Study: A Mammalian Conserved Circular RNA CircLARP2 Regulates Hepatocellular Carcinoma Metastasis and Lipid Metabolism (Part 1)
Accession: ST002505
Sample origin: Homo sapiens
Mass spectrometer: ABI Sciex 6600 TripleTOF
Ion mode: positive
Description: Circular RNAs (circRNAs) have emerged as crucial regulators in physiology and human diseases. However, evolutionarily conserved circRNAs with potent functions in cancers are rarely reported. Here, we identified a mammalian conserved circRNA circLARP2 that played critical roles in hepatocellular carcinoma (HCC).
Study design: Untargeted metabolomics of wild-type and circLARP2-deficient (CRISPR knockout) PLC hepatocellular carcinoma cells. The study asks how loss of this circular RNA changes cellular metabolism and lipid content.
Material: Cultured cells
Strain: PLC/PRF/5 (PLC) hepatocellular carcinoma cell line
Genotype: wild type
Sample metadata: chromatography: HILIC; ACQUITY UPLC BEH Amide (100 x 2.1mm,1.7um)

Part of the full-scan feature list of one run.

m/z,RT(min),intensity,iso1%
503.316,8.90,2.6e3,-
166.063,8.90,4.9e3,-
670.367,8.91,3.1e3,53
715.807,8.92,3.5e3,-
447.584,8.92,3.3e3,-
670.360,8.92,3.1e3,54
241.029,8.92,4.5e3,-
250.092,8.93,1.5e4,-
359.186,8.93,7.2e3,-
401.143,8.93,6.2e3,-
780.892,8.93,3.0e3,-
780.975,8.93,2.2e3,-
447.248,8.94,6.4e3,-
389.118,8.94,5.2e3,-
149.022,8.94,4.3e3,10
205.152,8.94,9.1e3,-
249.050,8.94,4.1e3,-
207.059,8.94,2.4e3,-
93.043,8.94,2.2e3,-
192.033,8.94,2.2e3,-
340.028,8.94,2.2e3,-
83.060,8.94,3.2e3,-
189.133,8.94,2.7e3,-
252.163,8.94,2.4e3,-
349.242,8.94,2.2e3,-
111.054,8.95,3.3e3,-
343.146,8.96,1.2e4,-
369.142,8.96,2.9e3,-
400.144,8.96,1.8e4,-
437.903,8.96,6.9e3,45
264.050,8.96,3.9e3,-
205.084,8.96,3.1e3,-
242.644,8.96,2.2e3,22
223.071,8.97,4.4e3,-
158.092,8.97,2.9e3,-
582.209,8.97,3.1e3,-
249.055,8.97,3.1e3,-
157.060,8.98,5.6e3,-
189.161,8.98,5.1e3,13
355.151,8.98,5.9e3,-
447.911,8.98,2.2e3,-
298.185,8.99,7.4e3,-
203.149,8.99,6.7e3,-
189.157,8.99,4.7e3,14
146.982,8.99,3.3e3,-
263.053,8.99,6.7e3,-
656.348,8.99,3.5e3,-
158.090,9.00,2.9e3,-
157.079,9.00,3.7e3,-
447.247,9.01,5.9e3,-
147.112,9.01,5.3e3,-
656.845,9.01,3.1e3,-
284.049,9.01,2.5e3,-
405.010,9.02,3.2e3,-
685.278,9.02,8.1e3,-
438.235,9.02,3.3e3,-
98.985,9.02,4.2e3,-
123.055,9.02,3.0e3,-
232.168,9.03,7.6e3,-
189.159,9.03,4.1e3,-
250.092,9.03,1.6e4,-
232.167,9.03,7.4e3,-
146.980,9.03,3.4e3,-
205.088,9.03,2.9e3,-
670.359,9.03,2.5e3,-
125.106,9.03,2.5e3,-
343.143,9.04,1.2e4,37
355.155,9.04,5.3e3,-
158.092,9.04,2.4e3,-
428.034,9.04,3.1e3,-
111.091,9.05,3.6e3,-
264.051,9.05,3.1e3,-
158.165,9.05,2.2e3,-
437.902,9.05,5.0e3,-
264.048,9.06,2.6e3,-
405.006,9.07,2.7e3,-
194.116,9.07,2.5e3,-
116.070,9.07,3.7e3,-
686.281,9.07,3.7e3,42
299.187,9.08,3.6e3,-
656.345,9.08,2.8e3,-
223.073,9.09,3.8e3,-
166.062,9.09,2.9e3,-
338.341,9.10,2.8e3,26
176.121,9.10,5.7e3,-
437.908,9.10,4.7e3,80
171.148,9.10,3.0e3,-
582.205,9.10,2.7e3,-
348.064,9.10,4.0e3,-
251.096,9.10,2.7e3,-
437.900,9.11,3.9e3,-
149.021,9.11,3.6e3,-
218.184,9.11,3.4e3,-
124.088,9.11,6.1e3,-
447.242,9.12,3.4e3,-
656.847,9.12,2.4e3,60
298.095,9.12,7.8e3,-
401.142,9.12,6.8e3,-
104.106,9.12,4.3e3,-
70.065,9.12,2.4e3,-
359.190,9.13,6.6e3,-
124.086,9.13,6.0e3,11
242.642,9.13,2.9e3,-
258.108,9.13,3.8e3,13
343.144,9.14,1.2e4,-
183.508,9.14,4.0e3,-
205.084,9.14,3.2e3,-
670.366,9.14,2.3e3,-
250.090,9.14,1.2e4,-
349.243,9.14,2.4e3,-
250.092,9.15,1.4e4,-
326.012,9.15,3.1e3,-
205.088,9.15,3.2e3,-
447.247,9.15,2.9e3,-
656.351,9.15,2.6e3,-
264.048,9.16,2.3e3,-
437.902,9.16,3.7e3,-
183.506,9.16,4.0e3,-
205.083,9.16,2.3e3,-
427.099,9.17,5.8e3,-
147.112,9.17,5.1e3,-
158.091,9.18,2.5e3,-
400.145,9.18,1.6e4,-
188.176,9.19,1.1e4,-
166.063,9.19,2.5e3,-
104.105,9.20,3.7e3,-
222.028,9.20,3.0e3,-
218.185,9.20,4.7e3,-
438.237,9.20,2.5e3,-
359.186,9.20,6.3e3,-
80.973,9.20,3.5e3,-
123.055,9.20,2.5e3,-
296.116,9.21,3.3e3,-
205.085,9.22,3.4e3,-
348.065,9.22,4.1e3,-
656.855,9.23,2.4e3,-
264.046,9.23,2.4e3,-
437.898,9.24,2.8e3,11
338.337,9.24,2.3e3,-
389.124,9.25,3.1e3,-
437.903,9.25,2.9e3,-
405.005,9.25,2.5e3,23
156.147,9.25,2.2e3,-
171.147,9.26,2.4e3,-
183.507,9.26,3.7e3,-
264.050,9.26,2.5e3,16
355.149,9.27,5.4e3,-
111.091,9.27,3.3e3,-
368.141,9.27,4.7e3,-
205.157,9.28,4.7e3,-
343.643,9.28,3.1e3,-
157.079,9.28,3.1e3,-
296.114,9.29,3.4e3,-
223.074,9.30,3.3e3,-
158.090,9.30,2.6e3,-
192.031,9.30,2.2e3,-
368.138,9.30,4.3e3,-
149.022,9.30,4.0e3,11
447.242,9.31,2.3e3,12
104.105,9.31,3.4e3,-
186.074,9.32,5.6e3,-
205.154,9.32,5.9e3,-
249.053,9.32,3.5e3,-
171.150,9.32,2.4e3,-
343.647,9.33,3.1e3,-
427.099,9.33,4.4e3,-
348.069,9.33,4.0e3,21
686.279,9.33,2.6e3,-
349.242,9.34,3.1e3,-
104.106,9.34,2.7e3,-
74.096,9.34,4.2e3,-
258.110,9.34,3.0e3,-
437.902,9.35,2.2e3,-
158.092,9.36,2.9e3,-
298.095,9.38,6.7e3,-
249.051,9.38,3.2e3,-
130.085,9.38,4.7e3,6
338.340,9.38,2.6e3,-
158.094,9.38,2.4e3,-
218.185,9.39,5.2e3,-
223.076,9.39,3.7e3,-
189.177,9.39,2.3e3,-
263.052,9.39,4.2e3,-
686.280,9.40,3.2e3,-
264.053,9.40,2.2e3,-
222.029,9.41,3.0e3,-
428.033,9.42,2.6e3,-
147.112,9.42,3.9e3,-
241.031,9.42,2.3e3,11
258.109,9.43,3.2e3,-
348.065,9.43,3.1e3,-
249.054,9.43,2.8e3,-
98.983,9.44,3.3e3,-
158.090,9.45,2.3e3,-
158.163,9.45,2.2e3,-
188.175,9.46,1.3e4,-
72.080,9.46,8.7e3,-
405.008,9.46,2.3e3,-
263.049,9.46,3.7e3,-
249.052,9.47,3.0e3,17
